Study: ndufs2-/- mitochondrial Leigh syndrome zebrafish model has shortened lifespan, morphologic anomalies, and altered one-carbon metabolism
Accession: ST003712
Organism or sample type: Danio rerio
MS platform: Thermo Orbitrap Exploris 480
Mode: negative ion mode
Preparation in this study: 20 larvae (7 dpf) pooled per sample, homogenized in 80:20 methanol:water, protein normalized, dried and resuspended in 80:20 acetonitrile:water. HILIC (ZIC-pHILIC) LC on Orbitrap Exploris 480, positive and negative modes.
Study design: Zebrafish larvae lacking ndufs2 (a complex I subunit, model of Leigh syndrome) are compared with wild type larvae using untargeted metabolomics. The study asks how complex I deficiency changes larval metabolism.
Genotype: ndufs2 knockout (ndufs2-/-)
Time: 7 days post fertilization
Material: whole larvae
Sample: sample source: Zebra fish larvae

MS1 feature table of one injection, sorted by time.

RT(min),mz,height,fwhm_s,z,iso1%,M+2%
8.01,221.067,2.3e5,11,-,-,-
8.01,230.068,2.2e5,6,-,-,-
8.01,135.020,1.8e5,26,-,-,-
8.03,351.058,2.2e6,7,1,16,-
8.03,202.073,1.8e6,11,1,9,-
8.03,281.249,9.9e5,195,-,-,-
8.03,367.053,9.1e5,9,-,-,-
8.03,253.003,7.3e5,10,-,-,-
8.03,307.077,6.2e5,10,-,-,-
8.03,148.062,4.3e5,189,-,-,-
8.03,245.079,4.0e5,9,-,-,-
8.03,113.000,3.8e5,33,-,-,-
8.03,253.084,3.3e5,10,-,-,-
8.03,274.105,3.2e5,13,-,-,-
8.03,99.007,3.1e5,20,-,-,-
8.03,371.084,2.5e5,7,-,-,-
8.03,127.004,2.2e5,37,-,-,-
8.03,417.323,2.0e5,23,-,-,-
8.03,657.126,1.9e5,6,-,-,-
8.03,993.186,1.8e5,9,-,-,-
8.03,205.072,1.7e5,23,-,-,-
8.03,270.253,1.6e5,14,-,-,-
8.03,156.067,1.4e5,30,-,-,-
8.06,358.047,2.3e6,7,-,-,-
8.06,175.028,1.6e6,6,1,19,-
8.06,379.070,9.3e5,10,-,-,-
8.06,375.038,8.1e5,10,-,-,-
8.06,241.047,8.0e5,9,-,-,-
8.06,170.046,7.8e5,9,-,-,-
8.06,635.144,7.0e5,10,-,-,-
8.06,341.052,6.5e5,9,-,-,-
8.06,278.999,6.3e5,11,-,-,-
8.06,175.029,6.1e5,10,-,-,-
8.06,94.981,6.1e5,19,-,-,-
8.06,653.141,5.8e5,7,1,23,-
8.06,613.162,5.2e5,7,-,-,-
8.06,332.082,5.1e5,10,-,-,-
8.06,288.067,4.6e5,14,-,-,-
8.06,481.102,4.4e5,7,-,-,-
8.06,278.053,4.3e5,10,-,-,-
8.06,296.063,3.6e5,7,-,-,-
8.06,217.084,3.5e5,11,-,-,-
8.06,234.992,3.0e5,13,-,-,-
8.06,175.031,2.9e5,10,-,-,-
8.06,432.096,2.8e5,11,-,-,-
8.06,134.047,2.5e5,16,-,-,-
8.06,378.073,2.3e5,6,-,-,-
8.06,651.118,2.3e5,9,-,-,-
8.06,186.040,2.1e5,13,-,-,-
8.06,157.015,1.9e5,24,-,-,-
8.06,362.121,1.4e5,10,-,-,-
8.08,159.067,2.1e6,10,1,10,-
8.08,175.023,2.0e6,11,-,-,-
8.08,288.054,1.4e6,6,-,-,-
8.08,344.033,1.2e6,11,-,-,-
8.08,197.057,9.7e5,6,-,-,-
8.08,327.048,8.7e5,7,-,-,-
8.08,521.134,7.4e5,7,-,-,-
8.08,390.082,5.4e5,7,-,-,-
8.08,254.079,4.2e5,10,-,-,-
8.08,287.058,3.8e5,6,-,-,-
8.08,201.022,3.8e5,9,-,-,-
8.08,409.177,3.3e5,10,-,-,-
8.08,228.100,3.0e5,10,-,-,-
8.08,210.089,2.7e5,10,-,-,-
8.08,157.124,2.3e5,281,-,-,-
8.08,278.003,2.3e5,10,-,-,-
8.08,559.089,1.9e5,6,-,-,-
8.08,304.062,1.5e5,13,-,-,-
8.10,338.074,8.4e5,10,-,-,-
8.10,269.249,7.5e5,524,-,-,-
8.10,306.082,6.3e5,10,-,-,-
8.10,285.272,2.8e5,17,-,-,-
8.10,320.063,2.6e5,7,-,-,-
8.10,287.102,2.5e5,7,-,-,-
8.10,301.116,2.2e5,11,-,-,-
8.10,311.101,2.0e5,7,-,-,-
8.10,256.095,1.6e5,10,-,-,-
8.10,515.092,1.6e5,9,-,-,-
8.10,182.059,1.6e5,7,-,-,-
8.13,336.088,1.8e6,9,-,-,-
8.13,314.066,8.7e5,7,-,-,-
8.13,383.085,6.4e5,7,-,-,-
8.13,205.036,4.5e5,10,-,-,-
8.13,365.110,4.0e5,10,-,-,-
8.13,131.083,3.6e5,11,-,-,-
8.13,342.092,3.3e5,7,-,-,-
8.13,258.063,3.3e5,10,-,-,-
8.13,505.119,1.8e5,11,-,-,-
8.13,261.056,1.6e5,9,-,-,-
8.13,513.069,1.5e5,10,-,-,-
8.13,260.090,1.4e5,18,-,-,-
8.13,297.281,1.3e5,51,-,-,-
8.15,171.042,1.1e6,11,-,-,-
8.15,174.089,9.5e5,10,-,-,-
8.15,152.003,8.9e5,7,-,-,-
8.15,228.050,5.7e5,11,-,-,-
8.15,184.002,4.3e5,11,-,-,-
8.15,396.200,2.4e5,7,-,-,-
8.15,250.094,2.4e5,10,-,-,-
8.15,497.095,2.0e5,7,-,-,-
8.15,299.260,1.5e5,57,-,-,-
8.15,298.248,1.4e5,40,-,-,-
8.15,250.020,1.4e5,7,-,-,-
8.17,147.043,1.8e6,9,-,-,-
8.17,160.062,1.2e6,4,-,-,-
8.17,247.094,9.9e5,10,-,-,-
8.17,243.099,9.1e5,9,-,-,-
8.17,353.038,8.6e5,9,-,-,-
8.17,196.026,7.6e5,10,-,-,-
8.17,488.163,5.9e5,9,-,-,-
8.17,152.036,3.2e5,10,-,-,-
8.17,193.036,3.1e5,10,-,-,-
8.17,293.043,2.5e5,10,-,-,-
8.17,476.166,2.3e5,7,-,-,-
8.17,204.005,2.2e5,10,-,-,-
8.17,317.058,2.2e5,9,-,-,-
8.17,323.093,1.8e5,7,-,-,-
8.17,300.121,1.6e5,11,-,-,-
8.17,86.025,1.6e5,33,-,-,-
8.17,199.098,1.5e5,33,-,-,-
8.17,100.041,1.4e5,14,-,-,-
8.17,280.050,1.3e5,16,-,-,-
8.20,337.064,1.1e6,9,-,-,-
8.20,337.079,7.1e5,11,-,-,-
8.20,98.025,6.8e5,37,-,-,-
8.20,422.112,4.1e5,7,-,-,-
8.20,375.019,3.0e5,7,-,-,-
8.20,283.106,2.8e5,10,-,-,-
8.20,351.095,2.6e5,10,-,-,-
8.20,184.011,1.6e5,11,-,-,-
8.20,137.036,1.5e5,30,-,-,-
8.20,369.012,1.4e5,7,-,-,-
8.20,390.994,1.3e5,7,-,-,-
8.22,225.065,1.1e6,10,-,-,-
8.22,222.045,8.5e5,10,-,-,-
8.22,343.092,8.4e5,9,-,-,-
8.22,154.028,2.3e5,20,-,-,-
8.22,208.065,1.8e5,40,-,-,-
8.22,220.033,1.7e5,16,-,-,-
8.22,169.087,1.5e5,46,-,-,-
8.22,228.065,1.4e5,13,-,-,-
8.22,341.110,1.4e5,7,-,-,-
8.25,301.066,1.4e6,7,-,-,-
8.25,313.153,8.5e5,9,1,11,-
8.25,344.083,7.2e5,7,-,-,-
8.25,317.040,5.1e5,6,-,-,-
8.25,285.074,4.6e5,11,-,-,-
8.25,304.116,4.3e5,14,-,-,-
8.25,317.136,3.8e5,9,-,-,-
8.25,218.036,3.3e5,17,-,-,-
8.25,182.059,3.3e5,10,-,-,-
8.25,634.155,3.0e5,7,-,-,-
8.25,360.057,2.7e5,6,-,-,-
8.25,204.034,2.6e5,9,-,-,-
8.25,193.015,2.4e5,9,-,-,-
8.25,275.059,2.1e5,9,-,-,-
8.25,171.067,2.1e5,78,-,-,-
8.25,421.087,1.9e5,9,-,-,-
8.25,211.002,1.6e5,17,-,-,-
8.25,366.065,1.5e5,7,-,-,-
8.27,334.127,1.7e6,9,1,18,-
8.27,272.055,9.6e5,9,-,-,-
8.27,335.066,7.2e5,10,-,-,-
8.27,162.041,5.5e5,18,-,-,-
8.27,142.051,4.9e5,14,-,-,-
8.27,249.062,3.5e5,10,-,-,-
8.27,187.062,2.9e5,23,-,-,-
8.27,286.105,2.8e5,11,-,-,-
8.27,133.028,2.4e5,9,-,-,-
8.27,182.044,2.2e5,6,-,-,-
8.27,316.116,1.3e5,6,-,-,-
8.27,231.015,1.3e5,13,-,-,-
8.29,287.050,9.5e5,6,-,-,-
8.29,155.047,5.6e5,10,-,-,-
8.29,154.013,4.3e5,7,-,-,-
8.29,114.020,4.2e5,10,-,-,-
8.29,315.097,3.1e5,9,-,-,-
8.29,465.110,2.3e5,9,-,-,-
8.29,322.101,2.1e5,9,-,-,-
8.29,739.218,2.0e5,9,-,-,-
8.29,214.034,2.0e5,6,-,-,-
8.29,491.152,2.0e5,6,-,-,-
8.29,300.063,1.9e5,11,-,-,-
8.29,199.073,1.9e5,10,-,-,-
8.29,212.093,1.9e5,18,-,-,-
8.29,245.079,1.9e5,9,-,-,-
8.29,280.062,1.5e5,6,-,-,-
8.29,536.140,1.4e5,9,-,-,-
8.29,313.005,1.3e5,23,-,-,-
8.32,330.068,1.4e6,9,-,-,-
8.32,443.128,5.9e5,9,-,-,-
8.32,620.139,5.5e5,6,-,-,-
8.32,346.041,4.4e5,9,-,-,-
8.32,285.272,2.7e5,6,-,-,-
8.32,294.994,2.6e5,28,-,-,-
8.32,252.001,1.9e5,11,-,-,-
8.32,717.236,1.9e5,9,-,-,-
8.32,523.078,1.7e5,10,-,-,-
8.32,203.060,1.2e5,11,-,-,-
8.34,218.068,1.8e6,10,1,8,-
8.34,487.101,1.5e6,10,1,16,-
8.34,101.025,1.4e6,23,-,-,-
8.34,115.015,1.3e6,10,-,-,-
8.34,345.040,9.5e5,13,-,-,-
8.34,176.045,5.3e5,10,-,-,-
8.34,331.163,4.9e5,11,-,-,-
8.34,358.114,4.9e5,11,-,-,-
8.34,534.169,4.8e5,9,-,-,-
8.34,710.223,2.7e5,11,-,-,-
8.34,257.079,2.6e5,10,-,-,-
8.34,732.207,2.5e5,7,-,-,-
8.34,112.988,2.4e5,18,-,-,-
8.34,250.040,1.9e5,16,-,-,-
8.34,273.025,1.8e5,9,-,-,-
8.34,215.057,1.4e5,51,-,-,-
8.34,127.999,1.4e5,23,-,-,-
8.34,268.095,1.3e5,13,-,-,-
8.36,663.156,1.9e6,7,1,16,-
8.36,389.059,1.4e6,9,1,10,-
8.36,547.123,8.0e5,10,1,30,-
8.36,158.021,7.7e5,10,-,-,-
8.36,257.051,6.6e5,10,-,-,-
8.36,229.084,6.6e5,16,-,-,-
8.36,571.122,6.2e5,7,1,43,-
8.36,268.087,4.8e5,11,-,-,-
8.36,352.100,4.0e5,9,-,-,-
8.36,587.096,3.8e5,9,-,-,-
8.36,685.138,3.7e5,9,-,-,-
8.36,556.151,3.4e5,9,-,-,-
8.36,93.010,3.3e5,70,-,-,-
8.36,429.059,2.6e5,9,-,-,-
8.36,754.189,2.5e5,7,-,-,-
8.36,770.162,2.3e5,10,-,-,-
8.36,846.223,2.0e5,7,-,-,-
8.36,215.068,2.0e5,28,-,-,-
8.36,549.140,1.8e5,6,-,-,-
8.36,565.114,1.8e5,6,-,-,-
8.36,318.981,1.4e5,14,-,-,-
8.36,157.037,1.4e5,9,-,-,-
8.36,356.999,1.4e5,7,-,-,-
8.36,385.086,1.3e5,6,-,-,-
8.36,228.206,1.3e5,9,-,-,-
8.36,603.070,1.3e5,7,-,-,-
8.39,274.105,1.7e6,10,1,12,-
8.39,329.031,1.5e6,6,-,-,-
8.39,287.041,9.4e5,7,-,-,-
8.39,471.076,7.4e5,7,-,-,-
8.39,265.149,5.8e5,33,-,-,-
8.39,304.080,4.3e5,13,-,-,-
8.39,367.075,3.9e5,11,-,-,-
8.39,328.997,3.8e5,7,-,-,-
8.39,275.089,3.4e5,13,-,-,-
8.39,323.030,3.0e5,16,-,-,-
8.39,487.050,2.3e5,7,-,-,-
8.39,257.240,2.3e5,28,-,-,-
8.39,861.193,1.4e5,6,-,-,-
8.41,118.051,1.8e6,54,-,-,-
8.41,188.963,9.1e5,7,-,-,-
8.41,173.046,7.1e5,18,-,-,-
8.41,259.058,6.9e5,10,-,-,-
8.41,263.010,5.8e5,10,-,-,-
8.41,164.012,5.3e5,13,-,-,-
8.41,309.023,3.9e5,7,-,-,-
8.41,347.007,2.5e5,7,-,-,-
8.41,180.067,1.4e5,26,-,-,-
8.44,266.941,5.8e5,7,-,-,-
8.44,257.114,5.3e5,13,-,-,-
8.44,364.112,3.0e5,9,-,-,-
8.44,185.057,2.4e5,7,-,-,-
8.44,217.036,2.4e5,18,-,-,-
8.44,294.052,1.8e5,7,-,-,-
8.44,423.031,1.8e5,13,-,-,-
8.44,98.967,1.5e5,21,-,-,-
8.44,144.031,1.4e5,18,-,-,-
8.46,329.031,1.9e6,7,1,9,-
8.46,300.050,1.2e6,6,1,15,-
8.46,247.094,9.7e5,10,-,-,-
8.46,170.046,8.7e5,9,-,-,-
8.46,145.051,6.4e5,13,-,-,-
8.46,313.054,5.4e5,11,1,16,17
8.46,144.067,3.6e5,10,-,-,-
8.46,205.036,3.2e5,16,-,-,-
8.46,187.073,2.3e5,9,-,-,-
8.46,166.055,2.2e5,56,-,-,-
8.46,260.024,2.1e5,10,-,-,-
8.46,344.006,2.1e5,14,-,-,-
8.46,1152.080,2.1e5,7,-,-,-
8.46,262.040,1.6e5,13,-,-,-
8.46,407.013,1.5e5,6,-,-,-
8.46,228.994,1.4e5,6,-,-,-
8.46,192.989,1.3e5,13,-,-,-
8.46,213.018,1.3e5,11,-,-,-
8.46,246.063,1.3e5,9,-,-,-
8.46,390.982,1.2e5,13,-,-,-
8.48,217.084,7.6e5,9,-,-,-
8.48,172.958,4.5e5,23,-,-,-
8.48,243.063,3.9e5,9,-,-,-
8.48,269.090,3.1e5,7,-,-,-
8.48,99.045,2.5e5,20,-,-,-
8.48,1152.380,2.0e5,14,-,-,-
8.48,200.057,1.9e5,11,-,-,-
8.48,167.024,1.5e5,6,-,-,-
8.48,1047.161,1.3e5,10,-,-,-
8.48,154.948,1.3e5,23,-,-,-
8.48,135.046,1.2e5,27,-,-,-
8.51,313.082,2.0e6,9,1,16,-
8.51,258.039,1.2e6,9,-,-,-
8.51,276.110,8.3e5,7,-,-,-
8.51,183.016,7.2e5,11,-,-,-
8.51,281.046,3.0e5,9,-,-,-
8.51,218.031,3.0e5,28,-,-,-
8.51,189.041,2.6e5,24,-,-,-
8.51,273.074,2.5e5,10,-,-,-
8.51,134.048,2.3e5,26,-,-,-
8.51,319.090,2.0e5,7,-,-,-
8.51,301.967,2.0e5,11,-,-,-
8.51,208.029,1.6e5,7,-,-,-
8.51,605.164,1.5e5,6,-,-,-
8.51,310.025,1.5e5,14,-,-,-
8.51,396.116,1.4e5,13,-,-,-
8.51,238.040,1.3e5,10,-,-,-
8.53,300.050,2.1e6,10,1,9,-
8.53,204.052,1.9e6,7,1,7,-
8.53,239.078,7.7e5,4,-,-,-
8.53,458.192,3.5e5,7,-,-,-
8.53,573.240,3.4e5,6,-,-,-
8.53,595.222,3.3e5,6,-,-,-
8.53,258.099,2.7e5,10,-,-,-
8.53,260.090,2.3e5,10,-,-,-
8.53,589.214,2.0e5,6,-,-,-
8.53,309.172,1.8e5,10,-,-,-
8.53,457.078,1.4e5,11,-,-,-
8.55,416.145,2.0e6,7,-,-,-
8.55,241.060,1.1e6,9,-,-,-
8.55,269.213,7.8e5,629,-,-,-
8.55,276.123,7.2e5,9,-,-,-
8.55,275.121,6.9e5,6,-,-,-
8.55,438.127,6.6e5,6,-,-,-
8.55,231.136,5.0e5,9,-,-,-
8.55,469.122,4.9e5,6,-,-,-
8.55,211.040,4.9e5,9,-,-,-
8.55,343.996,4.9e5,14,-,-,-
8.55,253.051,4.6e5,9,-,-,-
8.55,213.125,3.8e5,9,-,-,-
8.55,460.109,3.6e5,6,-,-,-
8.55,454.101,3.5e5,6,-,-,-
8.55,959.898,3.5e5,9,-,-,-
8.55,1047.435,3.1e5,10,-,-,-
8.55,275.119,2.7e5,7,-,-,-
8.55,275.132,1.9e5,7,-,-,-
8.55,279.097,1.8e5,9,-,-,-
8.55,240.088,1.7e5,7,-,-,-
8.55,290.100,1.7e5,11,-,-,-
8.55,196.098,1.4e5,9,-,-,-
8.55,123.902,1.3e5,24,-,-,-
8.58,222.015,8.2e5,9,-,-,-
8.58,156.031,7.8e5,6,-,-,-
8.58,233.079,6.8e5,9,-,-,-
8.58,303.014,6.2e5,6,-,-,-
8.58,87.045,5.5e5,13,-,-,-
8.58,275.130,5.3e5,7,-,-,-
8.58,275.131,5.2e5,9,-,-,-
8.58,323.079,3.7e5,9,-,-,-
8.58,146.025,2.9e5,51,-,-,-
8.58,199.134,2.7e5,18,-,-,-
8.58,485.096,1.7e5,6,-,-,-
8.58,254.221,1.4e5,17,-,-,-
8.60,382.551,8.0e5,14,2,30,-
8.60,174.038,7.5e5,9,-,-,-
8.60,241.218,7.2e5,330,-,-,-
8.60,334.008,6.3e5,7,-,-,-
8.60,227.202,5.6e5,252,-,-,-
8.60,217.990,4.5e5,9,-,-,-
8.60,959.981,3.4e5,10,-,-,-
8.60,315.042,3.3e5,16,-,-,-
8.60,1047.527,3.1e5,6,-,-,-
8.60,248.984,2.7e5,7,-,-,-
8.60,318.988,2.3e5,6,-,-,-
8.60,237.989,2.3e5,11,-,-,-
8.60,253.010,2.2e5,9,-,-,-
8.60,366.069,2.1e5,16,-,-,-
8.63,343.021,2.1e6,7,-,-,-
8.63,486.162,1.3e6,7,1,14,-
8.63,174.038,1.2e6,9,-,-,-
8.63,312.026,1.2e6,7,-,-,-
8.63,766.110,7.2e5,13,1,25,-
8.63,558.066,6.2e5,10,1,22,-
8.63,215.033,4.6e5,9,-,-,-
8.63,641.092,4.1e5,423,-,-,-
8.63,250.059,4.0e5,9,-,-,-
8.63,237.056,3.4e5,9,-,-,-
8.63,311.296,2.6e5,125,-,-,-
8.63,381.045,2.4e5,9,-,-,-
8.63,1152.480,1.8e5,10,-,-,-
8.63,257.240,1.7e5,10,-,-,-
8.63,157.015,1.5e5,30,-,-,-
8.65,351.048,2.0e6,4,-,-,-
8.65,250.973,1.9e6,7,-,-,-
8.65,222.063,1.9e6,9,-,-,-
